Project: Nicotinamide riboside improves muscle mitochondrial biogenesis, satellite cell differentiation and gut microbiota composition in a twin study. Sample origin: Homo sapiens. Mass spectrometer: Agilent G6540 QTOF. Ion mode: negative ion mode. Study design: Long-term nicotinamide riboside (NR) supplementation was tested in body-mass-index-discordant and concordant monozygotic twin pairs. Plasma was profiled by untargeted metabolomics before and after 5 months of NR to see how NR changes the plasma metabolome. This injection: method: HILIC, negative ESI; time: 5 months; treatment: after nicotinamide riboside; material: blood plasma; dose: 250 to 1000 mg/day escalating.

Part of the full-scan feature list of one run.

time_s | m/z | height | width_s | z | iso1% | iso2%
270 | 180.989 | 7.7e2 | 11 | - | - | -
270 | 470.991 | 1.1e3 | 8 | - | - | -
270 | 341.001 | 1.1e3 | 10 | - | - | -
270 | 285.000 | 1.0e3 | 8 | - | - | -
270 | 709.001 | 8.8e2 | 15 | - | - | -
270 | 474.995 | 8.7e2 | 24 | - | - | -
270 | 502.995 | 8.5e2 | 7 | - | - | -
270 | 420.993 | 8.0e2 | 4 | - | - | -
271 | 276.991 | 1.1e3 | 3 | - | - | -
271 | 453.002 | 1.1e3 | 9 | - | - | -
271 | 444.990 | 1.0e3 | 16 | - | - | -
271 | 538.994 | 8.9e2 | 5 | - | - | -
271 | 506.995 | 8.8e2 | 25 | - | - | -
271 | 771.008 | 8.0e2 | 8 | - | - | -
271 | 561.003 | 8.0e2 | 6 | - | - | -
271 | 804.999 | 7.9e2 | 7 | - | - | -
271 | 568.994 | 7.9e2 | 7 | - | - | -
271 | 344.984 | 1.1e3 | 4 | - | - | -
271 | 550.994 | 1.1e3 | 5 | - | - | -
271 | 535.000 | 9.4e2 | 21 | - | - | -
271 | 638.994 | 8.7e2 | 14 | - | - | -
271 | 646.994 | 8.1e2 | 12 | - | - | -
271 | 880.999 | 7.7e2 | 6 | - | - | -
271 | 784.997 | 7.7e2 | 14 | - | - | -
272 | 546.999 | 1.0e3 | 4 | - | - | -
272 | 383.001 | 1.0e3 | 7 | - | - | -
272 | 390.999 | 9.1e2 | 4 | - | - | -
272 | 433.000 | 8.8e2 | 5 | - | - | -
272 | 412.996 | 8.5e2 | 3 | - | - | -
272 | 226.996 | 8.2e2 | 7 | - | - | -
272 | 381.002 | 8.0e2 | 9 | - | - | -
272 | 354.992 | 7.8e2 | 6 | - | - | -
273 | 380.995 | 8.2e2 | 7 | - | - | -
273 | 644.988 | 8.2e2 | 6 | - | - | -
273 | 455.001 | 9.4e2 | 6 | - | - | -
273 | 372.994 | 8.8e2 | 4 | - | - | -
273 | 423.000 | 8.6e2 | 3 | - | - | -
276 | 1336.759 | 1.0e3 | 9 | - | - | -
279 | 1166.791 | 8.4e2 | 7 | - | - | -
279 | 1200.783 | 1.2e3 | 10 | - | - | -
